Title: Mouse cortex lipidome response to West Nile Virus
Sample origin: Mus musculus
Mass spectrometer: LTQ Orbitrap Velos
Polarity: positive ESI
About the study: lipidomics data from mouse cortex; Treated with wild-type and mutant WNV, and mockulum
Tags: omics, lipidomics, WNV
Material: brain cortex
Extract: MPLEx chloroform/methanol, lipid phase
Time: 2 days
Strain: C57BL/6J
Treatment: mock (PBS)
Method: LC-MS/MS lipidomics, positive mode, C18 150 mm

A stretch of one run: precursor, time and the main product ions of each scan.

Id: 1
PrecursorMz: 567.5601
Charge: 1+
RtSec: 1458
x: [171.0892,181.1017,183.1136,184.0725,203.2012,274.1557,274.8570,285.2845,286.2510,289.1252,309.2783,327.1367,351.1416,395.4178,426.4075,443.3693,453.3149,457.0001,469.5326,479.3936,495.4957,522.7259,549.5269,550.3755]
relInt: [0.05,0.09,0.06,0.06,0.08,0.08,0.06,0.08,0.06,0.15,0.06,0.16,0.03,0.10,1.00,0.03,0.05,0.09,0.08,0.07,0.35,0.21,0.49,0.53]

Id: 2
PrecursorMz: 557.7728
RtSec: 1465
x: [129.1637,189.0110,200.8548,216.2747,217.1239,227.1345,245.1232,314.1393,341.3767,361.1055,369.1502,393.3915,418.2480,444.3838,460.2494,461.2018,469.2302,475.5665,477.2974,483.1298,506.6975,520.3608,540.4484,554.0607,555.2853]
relInt: [0.43,0.20,0.30,0.21,0.54,0.11,0.60,0.41,0.35,0.29,0.57,0.12,0.26,0.38,0.49,0.27,0.22,0.40,0.32,0.32,0.56,0.44,1.00,0.14,0.37]

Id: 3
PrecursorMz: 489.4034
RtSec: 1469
x: [457.4868,472.0909]
relInt: [1.00,0.46]

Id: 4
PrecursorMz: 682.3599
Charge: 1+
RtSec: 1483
x: [488.9607,497.3853,510.3962,521.5342,570.6252,581.3792,584.6294,591.2043,595.5220,597.2222,623.4486,624.2785,637.3369,638.0282,664.5522,665.4084,674.4703]
relInt: [0.05,0.04,0.24,0.03,0.05,0.04,0.08,0.05,0.07,0.08,0.10,0.06,1.00,0.03,0.14,0.04,0.03]

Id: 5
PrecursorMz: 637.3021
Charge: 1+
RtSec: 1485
x: [337.0228,393.0850,469.1161,525.1790,581.2408,637.3024]
relInt: [0.11,0.22,0.07,0.49,1.00,0.09]

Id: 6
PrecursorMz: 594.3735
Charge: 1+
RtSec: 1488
x: [142.0154,341.2946,392.2812,453.4353,464.2916,482.3394,576.4388]
relInt: [0.03,0.71,0.04,0.05,0.22,1.00,0.12]

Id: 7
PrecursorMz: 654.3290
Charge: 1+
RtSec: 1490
x: [95.0839,99.9133,106.9727,128.9532,184.0727,220.8484,326.2417,341.3063,351.2257,443.2549,465.2354,513.3525,531.3607,536.1961,567.2646,611.3288]
relInt: [0.03,0.04,0.04,0.21,0.26,0.03,0.73,0.06,0.73,0.07,0.05,1.00,0.15,0.04,0.07,0.57]

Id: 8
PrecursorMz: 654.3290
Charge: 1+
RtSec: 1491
x: [276.1084,326.3499,351.2501,513.4428,531.5068,542.3624,567.4095,611.4037,612.6823,636.4276,637.5369]
relInt: [0.03,0.11,0.13,0.11,0.07,0.03,0.07,1.00,0.05,0.32,0.05]

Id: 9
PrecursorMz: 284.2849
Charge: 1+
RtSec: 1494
x: [247.2452,248.2093,249.2335,266.2038,267.1820]
relInt: [0.04,0.17,0.44,0.24,1.00]

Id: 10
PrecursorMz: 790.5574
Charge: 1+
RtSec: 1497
x: [183.9928,186.1366,354.4168,417.3604,495.4624,505.2704,552.3495,605.6312,607.6184,620.5968,649.5419,662.9603,667.5094,676.4523,692.6521,703.4380,705.4453,730.6167,731.7455,733.6906,747.5221,754.5258,758.4905,768.3777,772.4595,773.5872,782.1407,790.5667]
relInt: [0.13,0.06,0.05,0.05,0.06,0.09,0.07,0.60,0.08,0.12,0.15,0.11,0.21,0.08,0.12,0.12,0.07,0.06,0.08,0.05,0.16,0.06,0.18,0.07,0.48,0.21,0.09,1.00]

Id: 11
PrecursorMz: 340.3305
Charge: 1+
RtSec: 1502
x: [95.0963,100.0130,109.0998,149.1370,200.0072,216.0856,256.1068,262.1603,264.3286,265.3157,283.2632,294.0521,312.3325,322.3642,323.2085]
relInt: [0.14,0.06,0.12,0.11,0.29,0.12,0.36,0.22,0.16,0.08,0.07,0.08,0.16,1.00,0.29]

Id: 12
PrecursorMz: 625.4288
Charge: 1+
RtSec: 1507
x: [196.9640,213.0925,231.2088,293.2639,329.1719,331.1066,335.2752,343.4078,344.2305,369.3674,383.4532,406.2459,437.3109,449.3930,484.4557,485.3251,493.5138,499.4694,502.3350,527.3785,537.3668,540.2197,556.4689,567.3538,581.1656,589.4956,593.5367,607.4905]
relInt: [0.09,0.12,0.11,0.08,0.07,0.10,0.16,0.14,0.08,0.17,0.10,0.23,0.06,0.10,0.10,0.09,0.06,0.08,0.07,0.22,0.22,0.10,0.07,0.14,0.08,0.09,1.00,0.42]

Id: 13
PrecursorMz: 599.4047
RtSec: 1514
x: [163.1119,219.1736,220.1769,221.1803]
relInt: [0.04,0.90,1.00,0.35]

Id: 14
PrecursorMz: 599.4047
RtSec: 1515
x: [219.1046,220.2103,294.1350,311.3124,313.3279,341.3553,353.2080,367.3688,390.3891,393.2609,395.3461,411.3639,451.3739,458.6907,467.3720,497.3476,499.3966,501.4176,514.2520,522.9239,525.4432,538.4991,539.1161,543.3806,556.3934,563.7079,581.4348,582.4428]
relInt: [0.27,1.00,0.17,0.21,0.19,0.29,0.32,0.43,0.19,0.23,0.20,0.18,0.32,0.17,0.55,0.16,0.43,0.44,0.20,0.24,0.26,0.22,0.21,0.47,0.26,0.25,0.19,0.64]

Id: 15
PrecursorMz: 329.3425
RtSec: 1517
x: [97.9181,98.9840,111.0484,128.9528,165.1599,174.9920,184.2049,185.2085,187.1121,255.1199,268.2628,312.2679]
relInt: [0.04,1.00,0.04,0.09,0.04,0.11,0.10,0.13,0.07,0.06,0.07,0.05]

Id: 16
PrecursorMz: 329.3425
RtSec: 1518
x: [161.0985,181.2087,183.0867,187.1154,209.0974,213.0738,225.2591,250.9362,253.0991,268.1773,282.9298,293.2506,311.0670,312.2639]
relInt: [0.16,0.27,0.20,0.16,0.10,0.11,0.24,0.12,0.34,0.21,0.13,0.32,1.00,0.15]

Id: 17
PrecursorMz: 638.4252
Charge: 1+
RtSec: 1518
x: [194.0198,200.9127,338.0209,399.1229,526.1802,527.1843,547.3170,559.4138,582.2444,583.2467]
relInt: [0.10,0.05,0.05,0.05,0.20,0.34,0.06,0.06,0.33,1.00]

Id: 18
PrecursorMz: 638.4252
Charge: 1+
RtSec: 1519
x: [238.9920,341.3871,466.3194,498.4035,515.6637,551.4590,582.3209,583.3147,621.5663]
relInt: [0.04,0.04,0.03,0.06,0.04,0.04,0.16,1.00,0.18]

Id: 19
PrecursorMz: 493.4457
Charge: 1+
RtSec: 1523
x: [289.1725,405.2614,408.7194,421.3925,433.2866,435.4239,437.2002,448.4686,449.4561,457.3401,464.8550,475.3154]
relInt: [0.04,0.03,0.04,0.11,0.09,1.00,0.03,0.03,0.03,0.06,0.04,0.26]

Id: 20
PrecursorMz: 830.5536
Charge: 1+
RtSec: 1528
x: [183.9786,629.5922,671.4175,672.5385,689.5938,743.5768,771.5238,794.5842,812.6506,813.6191]
relInt: [0.14,0.04,0.04,0.07,0.06,0.05,0.04,0.28,1.00,0.04]

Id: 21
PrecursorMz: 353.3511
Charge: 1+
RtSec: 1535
x: [98.0851,109.0616,123.0710,157.1672,165.0803,177.1898,196.1263,203.2388,211.1570,224.0840,225.1760,241.1305,253.2341,265.2989,275.3438,279.3036,281.3181,283.3436,284.0237,289.8643,293.2538,295.3023,307.0712,311.2863,317.3578,325.3406,335.3198,336.2251]
relInt: [0.04,0.08,0.10,0.04,0.11,0.08,0.04,0.07,0.05,0.04,0.07,0.04,0.09,0.07,0.08,0.04,0.49,0.27,0.08,0.11,0.05,0.12,0.28,0.05,0.20,0.05,1.00,0.12]

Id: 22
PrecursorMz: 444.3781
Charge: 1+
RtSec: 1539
x: [137.1278,164.8661,184.1668,238.0392,291.2133,296.1723,302.2904,311.2700,325.3430,341.0497,359.2072,371.1703,381.2629,382.4490,386.2538,388.9840,392.2947,398.4247,399.2892,400.2056,409.3653,427.4226,429.1683]
relInt: [0.04,0.09,0.05,0.04,0.04,0.04,0.16,0.10,0.26,0.04,0.10,0.04,0.26,0.05,0.08,0.04,0.04,0.12,1.00,0.05,0.07,0.21,0.09]

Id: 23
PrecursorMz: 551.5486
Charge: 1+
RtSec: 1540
x: [270.2582,282.2079,295.1510,313.1577,392.3118,393.2960,533.4460]
relInt: [0.54,1.00,0.90,0.03,0.07,0.22,0.10]

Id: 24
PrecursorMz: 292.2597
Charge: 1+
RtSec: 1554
x: [104.9755,123.9665,151.0724,152.1644,166.0880,171.2098,180.0837,187.0493,192.0890,201.9823,211.9576,214.1841,218.2466,221.0908,230.1753,232.1572,233.2953,247.2556,250.2367,257.1990,264.0788,274.2022,275.2405]
relInt: [0.04,0.07,0.10,0.03,0.08,0.07,0.06,0.12,0.09,0.04,0.04,0.04,0.06,0.05,0.11,0.11,0.13,0.07,0.03,0.42,0.10,1.00,0.32]

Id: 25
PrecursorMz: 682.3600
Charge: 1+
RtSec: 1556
x: [353.1870,525.2184,581.2808,637.3412]
relInt: [0.29,0.07,0.45,1.00]

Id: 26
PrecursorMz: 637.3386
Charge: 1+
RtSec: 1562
x: [165.0309,241.0620,297.1246,353.1871,525.1494,525.2199,581.1931,581.2813,637.3416]
relInt: [0.16,0.08,0.13,1.00,0.03,0.26,0.05,0.93,0.88]

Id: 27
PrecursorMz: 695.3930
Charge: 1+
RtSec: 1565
x: [184.0731,353.1868,525.2137,581.2776,637.3406]
relInt: [0.06,0.27,0.05,0.43,1.00]

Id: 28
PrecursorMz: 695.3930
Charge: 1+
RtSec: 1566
x: [456.3161,637.4108,638.2788,676.6030,677.5427]
relInt: [0.03,1.00,0.04,0.08,0.04]

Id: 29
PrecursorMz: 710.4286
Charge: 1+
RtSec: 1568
x: [353.1864,525.2134,569.4187,581.2773,637.3402,710.4375]
relInt: [0.22,0.05,0.06,0.38,1.00,0.09]

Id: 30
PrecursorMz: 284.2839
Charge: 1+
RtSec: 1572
x: [150.1483,164.1790,178.1779,185.1361,192.1332,213.2253,227.2538,247.2195,248.2174,249.2065,265.3163,266.2415,267.2126]
relInt: [0.03,0.04,0.03,0.04,0.03,0.03,0.04,0.05,0.55,0.46,0.04,1.00,0.95]

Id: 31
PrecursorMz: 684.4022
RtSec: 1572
x: [165.0307,298.1273,341.0169,353.1870,354.1900,355.0711,355.1929,359.0275,526.2204,527.2220,543.4026,582.2809,583.2845,638.3434,639.3463]
relInt: [0.06,0.03,0.03,0.19,0.30,0.03,0.22,0.07,0.06,0.11,0.07,0.23,0.65,0.13,1.00]

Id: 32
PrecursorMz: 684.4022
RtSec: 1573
x: [429.0338,543.4398,628.3167,638.4457,639.3918]
relInt: [0.08,0.19,0.05,0.13,1.00]

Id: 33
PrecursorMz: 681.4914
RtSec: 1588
x: [327.2656,356.0076,377.2588,378.3015,385.4194,397.1503,431.4344,433.3467,480.4848,497.1514,531.3777,546.8900,561.4166,579.4566,583.5308,585.4344,587.3840,595.9988,605.5476,619.9025,621.4068,626.2115,638.4427,648.2574,649.8359,663.4796,664.7347,673.0953]
relInt: [0.08,0.09,0.95,0.07,0.07,0.06,0.06,0.05,0.06,0.07,0.09,0.17,0.07,0.06,0.21,0.06,0.14,0.21,0.07,0.19,0.06,0.06,0.10,0.05,0.07,0.68,0.11,1.00]

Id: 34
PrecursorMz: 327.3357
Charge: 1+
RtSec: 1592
x: [98.9842,106.8842,190.8870,198.0461,263.9766,289.9062,291.3441]
relInt: [1.00,0.21,0.23,0.25,0.22,0.24,0.20]

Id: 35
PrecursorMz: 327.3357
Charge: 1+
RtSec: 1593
x: [89.0416,99.0775,120.9340,137.1114,174.9640,177.0064,187.0186,224.1687,225.1769,239.1518,243.0452,250.9762,252.0359,253.2045,265.1334,271.2182,281.2119,282.2260,286.9987,291.2094,309.3577,310.2945]
relInt: [0.04,0.06,0.03,0.04,0.11,0.04,0.04,0.03,0.07,0.07,0.08,1.00,0.04,0.06,0.05,0.08,0.73,0.20,0.04,0.11,0.18,0.14]

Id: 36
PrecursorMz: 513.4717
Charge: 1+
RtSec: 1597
x: [230.0790,325.1016,377.2321,381.1678,408.4825,428.2284,437.3151,450.4341,453.3008,455.3199,456.1970,457.0014,468.2929,495.3814,496.4191,504.7284]
relInt: [1.00,0.05,0.04,0.03,0.05,0.04,0.05,0.09,0.09,0.10,0.03,0.03,0.06,0.33,0.09,0.04]

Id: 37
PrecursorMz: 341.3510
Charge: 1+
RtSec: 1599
x: [95.1323,109.1405,111.1407,124.0679,125.1189,127.1395,129.0560,172.8421,187.0870,197.1794,198.1874,201.1399,209.1868,212.2004,215.0799,249.2888,253.0568,267.3219,269.3130,281.2612,283.2585,285.2810,295.2672,305.1827,309.2293,313.3889,323.3145,324.3861]
relInt: [0.34,0.29,0.21,0.08,0.20,0.10,0.21,0.09,0.27,0.16,0.11,0.09,0.15,0.26,0.10,0.16,0.27,0.42,0.41,0.10,0.13,0.69,0.23,0.15,0.14,0.08,1.00,0.29]

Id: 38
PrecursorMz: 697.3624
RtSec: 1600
x: [105.9102,117.0909,120.9657,133.0866,184.0744,365.8151,577.5175,581.2367,599.4996,637.3032,638.3053,652.3593,654.3783]
relInt: [0.03,0.06,0.14,0.03,0.05,0.03,0.47,0.05,0.47,1.00,0.11,0.04,0.04]

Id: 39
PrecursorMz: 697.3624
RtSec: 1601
x: [323.3579,339.3022,393.2490,505.9475,524.9688,556.3303,577.5746,599.5406,637.3319,638.5345,639.5143,652.5231,654.5659,679.4551,680.4666]
relInt: [0.05,0.03,0.05,0.03,0.03,0.03,0.13,1.00,0.40,0.04,0.04,0.08,0.07,0.06,0.06]

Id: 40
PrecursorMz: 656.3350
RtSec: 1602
x: [183.9954,203.9755,216.1352,221.9373,258.1734,300.1028,329.3336,351.4115,370.4305,371.2515,399.3389,515.4349,520.4141,536.4825,558.2997,566.1129,596.4692,597.3505,600.4216,611.6075,612.3338,613.5436,634.9359,637.8058,638.7324,639.4467]
relInt: [0.12,0.16,0.28,0.13,0.15,0.33,0.57,0.19,0.21,0.39,0.35,0.17,0.29,0.36,0.25,0.17,0.35,0.51,0.51,0.53,0.25,0.52,0.10,0.64,1.00,0.26]

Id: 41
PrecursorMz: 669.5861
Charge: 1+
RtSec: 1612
x: [255.2761,295.2005,353.3558,401.1986,406.3941,481.5386,482.5673,499.3185,519.3561,529.4919,545.6199,551.4992,581.4282,606.7340,611.3037,612.5359,613.4365,614.4683,625.7015,626.4303,627.4783,628.2705,631.8801,652.3126]
relInt: [0.20,0.17,0.10,0.08,0.40,0.15,0.29,0.22,0.20,0.33,0.23,0.09,0.30,0.11,0.54,0.19,1.00,0.72,0.16,0.18,0.24,0.10,0.23,0.25]

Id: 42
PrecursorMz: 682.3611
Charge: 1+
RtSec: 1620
x: [319.2858,323.1616,329.3625,331.0758,377.2436,378.4108,379.2044,455.2781,493.1023,507.5219,537.6702,554.1890,562.6796,563.7339,581.4013,584.4346,585.5743,596.5734,598.3966,624.8298,625.6213,637.3928,638.4454,639.3615,650.8693,665.6716,666.8918,672.3776]
relInt: [0.14,0.11,0.10,0.14,0.89,0.68,0.10,0.13,0.19,0.11,0.11,0.14,0.17,0.15,0.14,0.11,0.51,0.15,0.13,0.12,0.21,0.53,0.49,0.17,0.10,1.00,0.12,0.12]

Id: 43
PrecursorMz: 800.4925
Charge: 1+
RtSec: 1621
x: [221.1159,267.1204,357.1197,405.3955,455.3598,501.4601,515.4676,545.5967,562.4624,612.1840,615.4462,623.4065,659.6165,713.3256,715.5426,739.6661,741.5472,742.5929,757.6400,764.6265,782.5502,783.3900]
relInt: [0.08,0.03,0.04,0.03,0.05,0.05,0.03,0.03,0.25,0.03,0.05,0.06,0.10,0.14,0.09,0.07,0.13,0.04,0.20,0.08,1.00,0.12]

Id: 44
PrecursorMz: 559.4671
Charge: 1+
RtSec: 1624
x: [253.1252,255.0760,263.2805,280.3290,281.3217,293.2228,353.2532,413.2347,421.3913,430.7014,439.3518,440.4315,461.3458,474.3318,475.0704,478.4250,483.4604,496.5043,499.2915,501.2457,514.4904,517.3961,524.3781,530.3504,540.5193,541.4138,542.3578,551.0570]
relInt: [0.04,0.09,0.04,0.06,0.06,0.17,0.05,0.04,0.05,0.05,0.07,0.04,0.12,0.14,0.08,0.04,0.05,1.00,0.08,0.12,0.16,0.07,0.08,0.05,0.04,0.37,0.27,0.04]

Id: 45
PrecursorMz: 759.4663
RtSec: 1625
x: [217.0793,219.0465,281.0740,282.1527,429.1491,430.1498,454.3535,468.1977,503.1968,504.1484,524.2794,574.2186,605.5670,629.4949,630.2961,661.5117,686.3087,701.5607,715.6261,741.5114,742.5492]
relInt: [0.14,0.25,0.04,0.05,0.05,0.06,0.03,0.31,0.04,0.07,1.00,0.07,0.06,0.14,0.66,0.04,0.18,0.06,0.04,0.20,0.16]

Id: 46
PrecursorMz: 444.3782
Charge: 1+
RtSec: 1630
x: [141.0126,157.1026,203.2567,218.2455,233.0465,242.9340,249.2015,251.2490,261.1561,310.2572,311.2440,322.1757,326.1970,328.3238,329.3501,336.1749,344.2483,358.4284,359.2146,360.0067,362.9499,381.2978,384.7519,399.3666,410.3362,425.5166,426.3470,427.3221]
relInt: [0.26,0.21,0.17,0.15,0.18,0.18,0.15,0.20,0.22,0.24,0.36,0.25,0.17,0.47,0.22,0.20,0.15,0.19,0.32,0.31,0.45,0.47,0.26,0.99,0.15,0.16,1.00,0.45]

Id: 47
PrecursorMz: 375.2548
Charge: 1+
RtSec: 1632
x: [170.1272,205.9984,236.2480,292.1651,358.2415]
relInt: [0.14,0.38,0.04,0.51,1.00]

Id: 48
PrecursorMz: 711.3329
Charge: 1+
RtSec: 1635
x: [185.0474,231.1151,415.2700,418.3622,425.3258,459.2895,508.4237,523.3555,538.5166,556.5730,565.1864,591.8102,598.5151,611.4651,613.6019,625.7255,626.7015,637.5239,639.3202,641.7646,650.4336,651.4796,652.9349,653.6793,675.7775,678.3984,693.5176,694.3613]
relInt: [0.23,0.20,0.22,0.41,0.23,0.14,0.14,0.33,0.29,0.36,0.17,0.28,0.39,0.14,0.48,0.61,0.14,1.00,0.15,0.27,0.20,0.47,0.56,0.29,0.16,0.47,0.78,0.69]

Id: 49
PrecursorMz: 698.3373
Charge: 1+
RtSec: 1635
x: [329.0961,330.1000,541.1551,542.1591,597.2179,598.2220,653.2784,654.2842]
relInt: [0.05,0.03,0.12,0.28,0.19,1.00,0.06,0.83]

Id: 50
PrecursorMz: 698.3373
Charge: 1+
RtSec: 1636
x: [600.5008,601.5474,653.3567,654.2479,654.9186]
relInt: [0.12,0.07,0.05,1.00,0.04]

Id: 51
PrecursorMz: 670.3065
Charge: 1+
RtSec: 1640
x: [164.8330,217.0741,222.1005,241.0932,254.7584,287.1242,313.2590,337.3422,341.3664,355.4339,367.3434,405.2708,422.7970,521.3646,551.6296,573.4941,574.1839,584.2333,586.7761,599.3711,611.7259,612.5595,627.0405,629.6144,639.3892,653.4323,654.6328,662.2827]
relInt: [0.16,0.16,0.23,0.54,0.24,0.21,0.66,0.27,0.69,0.45,0.88,0.16,0.25,0.49,0.79,0.96,0.63,0.23,0.73,0.41,0.39,1.00,0.29,0.50,0.79,0.64,0.92,0.52]
